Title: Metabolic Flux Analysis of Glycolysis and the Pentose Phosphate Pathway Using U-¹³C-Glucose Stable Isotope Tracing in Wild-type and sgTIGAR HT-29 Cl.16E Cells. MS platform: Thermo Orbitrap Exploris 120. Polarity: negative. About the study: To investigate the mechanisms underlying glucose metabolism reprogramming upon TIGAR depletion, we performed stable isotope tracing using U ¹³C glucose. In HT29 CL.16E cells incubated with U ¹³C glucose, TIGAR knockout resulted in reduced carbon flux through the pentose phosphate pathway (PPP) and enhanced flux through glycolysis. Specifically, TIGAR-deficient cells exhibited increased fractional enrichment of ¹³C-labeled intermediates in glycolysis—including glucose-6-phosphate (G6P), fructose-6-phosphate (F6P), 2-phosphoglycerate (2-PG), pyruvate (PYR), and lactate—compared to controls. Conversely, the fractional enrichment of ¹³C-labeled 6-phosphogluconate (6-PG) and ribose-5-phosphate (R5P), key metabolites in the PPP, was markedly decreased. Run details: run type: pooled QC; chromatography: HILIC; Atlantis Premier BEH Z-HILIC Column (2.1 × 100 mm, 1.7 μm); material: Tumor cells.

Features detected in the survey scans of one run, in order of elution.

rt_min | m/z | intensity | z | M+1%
1.60 | 216.8806 | 1.4e5 | - | -
1.60 | 80.0016 | 3.2e5 | - | -
1.60 | 96.0203 | 3.2e5 | - | -
1.60 | 603.8011 | 1.9e5 | - | -
1.61 | 502.8503 | 5.7e5 | - | -
1.61 | 149.9131 | 5.2e5 | - | -
1.61 | 647.0611 | 3.7e5 | - | -
1.61 | 817.0160 | 3.4e5 | - | -
1.61 | 135.0424 | 2.5e5 | - | -
1.61 | 650.8131 | 2.4e5 | - | -
1.61 | 735.7906 | 1.7e5 | - | -
1.61 | 666.7883 | 1.6e5 | - | -
1.61 | 943.7112 | 1.5e5 | - | -
1.61 | 233.1030 | 1.5e5 | - | -
1.61 | 1002.9446 | 1.3e5 | - | -
1.61 | 571.2889 | 1.3e5 | - | -
1.62 | 486.8762 | 1.2e6 | - | -
1.62 | 656.8313 | 8.6e5 | - | -
1.62 | 316.9211 | 8.3e5 | - | -
1.62 | 587.8277 | 7.8e5 | - | -
1.62 | 213.9165 | 7.4e5 | - | -
1.62 | 201.0710 | 7.3e5 | - | -
1.62 | 84.9906 | 6.7e5 | - | -
1.62 | 240.9020 | 6.6e5 | - | -
1.62 | 672.8053 | 6.4e5 | - | -
1.62 | 417.8728 | 5.1e5 | - | -
1.62 | 161.9136 | 4.1e5 | - | -
1.62 | 842.7595 | 4.1e5 | - | -
1.62 | 826.7867 | 3.8e5 | - | -
1.62 | 732.0391 | 3.6e5 | - | -
1.62 | 203.0739 | 3.3e5 | - | -
1.62 | 145.0268 | 3.1e5 | - | -
1.62 | 748.0125 | 3.1e5 | - | -
1.62 | 927.7375 | 2.7e5 | - | -
1.62 | 773.7561 | 2.6e5 | - | -
1.62 | 688.7783 | 2.3e5 | - | -
1.62 | 103.9202 | 2.3e5 | - | -
1.62 | 917.9675 | 2.2e5 | - | -
1.62 | 146.0347 | 2.1e5 | - | -
1.62 | 858.7336 | 2.0e5 | - | -
